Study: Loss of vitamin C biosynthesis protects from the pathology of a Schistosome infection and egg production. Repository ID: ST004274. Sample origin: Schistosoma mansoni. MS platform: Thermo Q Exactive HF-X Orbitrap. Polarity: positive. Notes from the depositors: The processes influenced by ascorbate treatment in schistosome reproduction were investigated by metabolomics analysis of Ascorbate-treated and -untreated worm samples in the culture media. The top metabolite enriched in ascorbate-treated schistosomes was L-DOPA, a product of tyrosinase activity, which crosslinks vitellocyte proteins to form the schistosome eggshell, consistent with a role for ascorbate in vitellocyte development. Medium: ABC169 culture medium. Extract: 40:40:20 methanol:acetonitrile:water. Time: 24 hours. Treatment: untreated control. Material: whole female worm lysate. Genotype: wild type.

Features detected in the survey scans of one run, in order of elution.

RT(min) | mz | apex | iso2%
1.29 | 606.448 | 2.4e6 | -
1.29 | 721.583 | 2.3e6 | -
1.29 | 426.357 | 2.1e6 | -
1.29 | 580.432 | 2.0e6 | -
1.29 | 108.080 | 1.9e6 | -
1.29 | 608.463 | 1.9e6 | -
1.29 | 196.096 | 1.2e6 | -
1.29 | 727.571 | 1.1e6 | -
1.30 | 352.132 | 2.5e6 | -
1.30 | 98.984 | 2.4e6 | -
1.30 | 538.384 | 2.4e6 | -
1.30 | 256.174 | 2.3e6 | -
1.30 | 114.091 | 2.3e6 | -
1.30 | 233.149 | 1.6e6 | -
1.30 | 452.312 | 1.5e6 | -
1.30 | 104.107 | 1.5e6 | -
1.30 | 536.369 | 1.4e6 | -
1.30 | 156.101 | 1.3e6 | -
1.30 | 130.086 | 9.1e5 | -
1.30 | 328.139 | 9.1e5 | -
1.30 | 189.123 | 8.8e5 | -
1.32 | 526.312 | 2.3e6 | -
1.32 | 518.321 | 1.7e6 | -
1.32 | 840.574 | 1.7e6 | -
1.32 | 361.272 | 1.5e6 | -
1.32 | 219.133 | 1.5e6 | -
1.32 | 84.044 | 1.2e6 | -
1.32 | 510.318 | 1.1e6 | -
1.32 | 215.138 | 9.0e5 | -
1.32 | 357.087 | 7.5e5 | -
1.34 | 623.314 | 8.9e5 | -
1.34 | 251.149 | 5.6e5 | -
1.36 | 131.117 | 9.1e5 | -
1.36 | 199.107 | 8.7e5 | -
1.36 | 562.324 | 6.1e5 | -
1.36 | 125.071 | 4.7e5 | -
1.36 | 184.096 | 2.7e5 | -
1.38 | 128.070 | 1.0e6 | -
1.38 | 104.070 | 9.9e5 | -
1.38 | 241.154 | 9.4e5 | -
